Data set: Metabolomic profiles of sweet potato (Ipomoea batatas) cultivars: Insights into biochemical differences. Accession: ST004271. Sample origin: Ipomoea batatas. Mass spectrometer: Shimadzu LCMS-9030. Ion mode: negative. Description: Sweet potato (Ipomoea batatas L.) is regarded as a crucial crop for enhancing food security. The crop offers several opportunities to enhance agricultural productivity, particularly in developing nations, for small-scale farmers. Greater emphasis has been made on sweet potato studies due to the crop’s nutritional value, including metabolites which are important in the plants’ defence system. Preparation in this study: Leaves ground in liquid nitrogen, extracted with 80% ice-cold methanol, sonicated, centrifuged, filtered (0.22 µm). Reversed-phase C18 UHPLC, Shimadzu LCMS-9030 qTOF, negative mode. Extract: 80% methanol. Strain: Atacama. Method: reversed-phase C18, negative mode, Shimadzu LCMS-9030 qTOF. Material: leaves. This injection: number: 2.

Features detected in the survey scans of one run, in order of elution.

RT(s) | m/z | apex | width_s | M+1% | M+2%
532 | 815.2810 | 1.2e3 | 3 | - | -
532 | 818.5061 | 3.7e3 | 22 | - | -
533 | 883.4885 | 3.3e3 | 24 | - | -
533 | 819.5074 | 1.1e3 | 14 | - | -
533 | 341.3070 | 9.9e2 | 5 | - | -
533 | 816.2633 | 1.1e3 | 1 | - | -
534 | 623.3816 | 1.1e3 | 5 | - | -
534 | 811.5161 | 2.0e3 | 10 | 57 | -
535 | 815.2953 | 1.8e3 | 2 | - | -
535 | 605.2783 | 1.3e3 | 6 | 46 | -
535 | 813.5133 | 1.3e3 | 7 | - | -
535 | 815.3117 | 1.7e3 | 2 | - | -
536 | 884.4918 | 1.9e3 | 20 | - | -
536 | 815.3505 | 1.0e3 | 2 | - | -
536 | 815.3284 | 1.8e3 | 3 | - | -
537 | 815.6973 | 9.8e2 | 7 | - | -
538 | 815.3710 | 1.6e3 | 2 | - | -
538 | 409.2373 | 1.2e3 | 4 | - | -
539 | 815.2960 | 1.1e3 | 5 | - | -
539 | 816.3139 | 1.1e3 | 1 | - | -
540 | 693.4517 | 4.0e3 | 24 | - | -
540 | 815.3445 | 1.3e3 | 2 | 62 | -
541 | 694.4552 | 2.0e3 | 19 | - | -
543 | 467.2946 | 1.9e3 | 6 | - | -
546 | 765.5178 | 3.6e3 | 10 | - | -
548 | 461.3282 | 1.4e3 | 5 | - | -
548 | 145.9255 | 9.9e2 | 2 | - | -
548 | 766.5219 | 2.0e3 | 9 | - | -
550 | 815.3415 | 1.2e3 | 3 | - | -
551 | 981.5808 | 1.2e3 | 5 | - | -
554 | 457.3334 | 1.4e3 | 6 | - | -
560 | 609.3943 | 1.0e3 | 5 | - | -
563 | 387.2910 | 2.5e3 | 5 | 30 | -
563 | 653.3748 | 1.5e3 | 9 | - | -
565 | 423.3098 | 1.4e3 | 6 | - | -
566 | 952.5875 | 1.7e3 | 11 | - | -
566 | 741.4727 | 1.4e3 | 20 | - | -
567 | 951.5841 | 3.0e3 | 10 | - | -
567 | 953.5839 | 1.7e3 | 10 | - | -
567 | 915.6073 | 1.4e3 | 10 | 67 | -
568 | 963.6191 | 2.0e3 | 11 | - | -
569 | 900.4969 | 9.9e2 | 14 | - | -
571 | 899.4946 | 1.5e3 | 23 | - | -
572 | 842.4755 | 2.1e3 | 5 | - | -
572 | 746.5002 | 3.1e3 | 6 | 51 | 56
572 | 843.4779 | 1.1e3 | 6 | - | -
573 | 757.5321 | 2.3e3 | 5 | - | -
573 | 710.5232 | 1.4e3 | 5 | - | -
574 | 979.5659 | 1.2e3 | 6 | 81 | -
575 | 597.3940 | 1.1e3 | 7 | - | -
576 | 413.3071 | 1.0e3 | 4 | - | -
576 | 923.5072 | 1.1e3 | 73 | - | -
576 | 549.3843 | 1.0e3 | 8 | - | -
577 | 791.5327 | 1.2e3 | 9 | - | -
580 | 641.3751 | 1.1e3 | 7 | - | -
580 | 479.3154 | 1.9e3 | 9 | 30 | -
583 | 842.5185 | 1.9e3 | 19 | - | -
585 | 855.5052 | 1.3e3 | 15 | - | -
586 | 776.5546 | 1.3e3 | 9 | - | -
587 | 619.4026 | 1.0e3 | 12 | - | -
587 | 841.5144 | 3.3e3 | 25 | - | -
588 | 588.3130 | 1.6e3 | 5 | - | -
590 | 766.5268 | 1.1e3 | 12 | - | -
598 | 740.5217 | 1.3e3 | 9 | - | -
600 | 739.5134 | 2.4e3 | 16 | - | -
600 | 787.5137 | 1.4e3 | 14 | - | -
600 | 857.5203 | 9.9e2 | 30 | - | -
601 | 112.9853 | 2.1e3 | 113 | - | -
602 | 613.4083 | 1.5e3 | 8 | - | -
603 | 611.4098 | 2.6e3 | 9 | - | -
603 | 797.5441 | 3.0e3 | 11 | - | -
603 | 621.4386 | 1.3e3 | 9 | - | -
604 | 612.4132 | 1.1e3 | 8 | - | -
604 | 833.6207 | 2.9e3 | 11 | - | -
604 | 798.5476 | 1.5e3 | 11 | - | -
605 | 787.6154 | 1.0e3 | 14 | - | -
605 | 822.5886 | 3.7e3 | 15 | 52 | -
606 | 918.5639 | 1.9e3 | 12 | - | -
606 | 786.6122 | 1.9e3 | 13 | - | -
607 | 824.5884 | 1.9e3 | 17 | - | -
609 | 919.5664 | 1.1e3 | 13 | - | -
610 | 985.5947 | 1.7e3 | 7 | - | -
610 | 703.3560 | 1.5e3 | 8 | - | -
610 | 998.5710 | 1.1e3 | 7 | 66 | -
610 | 675.3592 | 1.3e3 | 16 | 39 | -
610 | 145.9295 | 1.1e3 | 3 | - | -
610 | 983.4437 | 9.7e2 | 2 | - | -
611 | 983.7199 | 1.2e3 | 2 | - | -
611 | 721.3662 | 1.2e3 | 7 | - | -
611 | 982.8005 | 1.6e3 | 1 | - | -
611 | 981.8026 | 1.4e3 | 6 | - | -
612 | 982.7794 | 1.1e3 | 4 | - | -
614 | 655.3896 | 1.1e3 | 8 | - | -
615 | 982.7579 | 1.3e3 | 2 | - | -
619 | 831.4881 | 1.2e3 | 1 | - | -
622 | 809.5393 | 1.2e3 | 10 | - | -
622 | 812.4637 | 3.6e3 | 14 | - | -
623 | 794.5209 | 3.4e3 | 12 | 47 | -
623 | 830.4749 | 3.4e3 | 14 | 68 | -
623 | 761.5533 | 2.6e3 | 13 | - | -
623 | 775.5346 | 1.6e3 | 13 | - | -
623 | 842.4956 | 1.1e3 | 11 | - | -
623 | 808.5357 | 2.0e3 | 12 | - | -
623 | 813.4673 | 2.0e3 | 14 | - | -
624 | 827.5359 | 2.6e3 | 16 | - | -
624 | 814.4679 | 1.2e3 | 13 | - | -
625 | 878.5029 | 1.0e3 | 14 | - | -
625 | 847.4971 | 1.1e3 | 12 | - | -
625 | 812.5206 | 1.1e3 | 12 | - | -
626 | 851.6233 | 3.7e3 | 20 | - | -
627 | 862.6550 | 2.1e3 | 17 | - | -
627 | 815.6469 | 2.8e3 | 20 | - | -
628 | 946.5952 | 2.4e3 | 14 | - | -
628 | 853.6219 | 1.6e3 | 16 | - | -
628 | 752.5192 | 2.0e3 | 14 | - | -
628 | 145.9273 | 1.2e3 | 38 | - | -
628 | 707.4580 | 1.1e3 | 28 | - | -
628 | 912.6188 | 1.0e3 | 17 | - | -
629 | 815.3048 | 1.2e3 | 1 | - | -
629 | 795.4615 | 1.0e3 | 15 | - | -
629 | 811.4580 | 1.1e3 | 12 | - | -
629 | 852.6199 | 3.6e3 | 18 | - | -
629 | 957.5806 | 1.2e3 | 4 | - | -
629 | 815.3263 | 1.3e3 | 2 | - | -
630 | 164.9561 | 1.0e3 | 4 | - | -
630 | 884.4918 | 2.0e3 | 17 | - | -
630 | 947.5974 | 1.5e3 | 15 | - | -
630 | 928.6369 | 1.0e3 | 17 | - | -
631 | 957.5824 | 1.0e3 | 5 | - | -
632 | 288.7785 | 1.2e3 | 37 | - | -
633 | 818.5065 | 3.8e3 | 19 | - | -
634 | 816.6513 | 1.5e3 | 14 | - | -
634 | 883.4881 | 3.0e3 | 20 | - | -
634 | 815.3156 | 1.5e3 | 1 | - | -
635 | 669.4516 | 3.4e3 | 25 | - | -
636 | 694.4549 | 2.0e3 | 21 | - | -
636 | 745.5040 | 1.2e3 | 28 | 55 | -
636 | 789.5179 | 2.2e3 | 7 | - | -
636 | 816.6579 | 9.7e2 | 3 | - | -
638 | 809.4996 | 2.1e3 | 8 | - | -
638 | 790.5223 | 1.1e3 | 7 | - | -
638 | 815.3483 | 1.1e3 | 1 | - | -
639 | 670.4554 | 1.8e3 | 19 | - | -
639 | 821.5341 | 1.1e3 | 8 | - | -
639 | 816.6427 | 1.0e3 | 2 | - | -
639 | 831.4895 | 1.0e3 | 2 | - | -
646 | 768.5356 | 1.3e3 | 11 | - | -
647 | 719.4884 | 1.0e3 | 18 | - | -
647 | 767.5331 | 2.2e3 | 11 | - | -
648 | 248.9607 | 1.2e3 | 13 | - | -
648 | 145.9293 | 1.2e3 | 2 | - | -
649 | 740.5241 | 1.1e3 | 19 | - | -
649 | 989.6350 | 1.2e3 | 13 | - | -
650 | 787.5018 | 1.0e3 | 7 | - | -
650 | 823.5598 | 1.2e3 | 13 | - | -
651 | 447.2522 | 1.3e3 | 24 | - | -
651 | 145.9272 | 1.0e3 | 4 | - | -
652 | 978.6026 | 1.1e3 | 11 | 85 | 52
653 | 977.5996 | 1.7e3 | 13 | - | -
653 | 988.6322 | 3.3e3 | 12 | - | -
655 | 383.3536 | 3.0e3 | 8 | - | -
657 | 784.5595 | 1.6e3 | 8 | - | -
661 | 820.5310 | 2.0e3 | 10 | - | -
661 | 809.5003 | 1.1e3 | 8 | 55 | -
662 | 833.5116 | 1.9e3 | 13 | - | -
663 | 937.5927 | 1.2e3 | 8 | - | -
663 | 741.4731 | 1.0e3 | 12 | - | -
663 | 973.5686 | 2.7e3 | 8 | 63 | 62
665 | 145.9275 | 1.2e3 | 12 | - | -
665 | 760.5593 | 1.1e3 | 14 | - | -
666 | 695.4664 | 1.6e3 | 13 | - | -
666 | 985.6039 | 2.1e3 | 9 | 35 | -
666 | 899.4956 | 1.1e3 | 14 | - | -
667 | 742.5481 | 1.1e3 | 9 | 57 | -
668 | 145.9293 | 1.2e3 | 2 | - | -
672 | 153.8684 | 1.1e3 | 12 | - | -
672 | 195.8109 | 2.3e3 | 21 | - | -
674 | 255.8249 | 9.7e2 | 6 | - | -
674 | 199.8050 | 1.4e3 | 20 | - | -
677 | 172.8306 | 1.4e3 | 18 | - | -
681 | 271.8350 | 1.1e3 | 15 | - | -
681 | 174.9560 | 1.8e3 | 17 | - | -
681 | 255.8233 | 1.2e3 | 10 | - | -
682 | 168.8361 | 1.2e3 | 12 | - | -
683 | 233.8612 | 1.0e3 | 9 | - | -
683 | 170.8330 | 1.8e3 | 10 | - | -
683 | 269.8382 | 1.1e3 | 15 | - | -
684 | 243.9870 | 1.4e3 | 12 | - | -
684 | 257.8199 | 1.2e3 | 8 | - | -
684 | 510.9635 | 1.2e3 | 12 | - | -
685 | 219.8453 | 1.4e3 | 9 | - | -
686 | 197.8078 | 2.7e3 | 21 | - | -
687 | 206.9726 | 1.1e3 | 20 | - | -
688 | 209.8338 | 1.2e3 | 13 | - | -
688 | 161.8499 | 1.1e3 | 9 | - | -
689 | 160.8419 | 3.4e3 | 15 | - | -
689 | 162.8389 | 3.3e3 | 12 | - | -
689 | 241.8869 | 9.7e2 | 12 | - | -
689 | 164.8360 | 1.1e3 | 11 | - | -
689 | 163.8463 | 1.0e3 | 8 | - | -
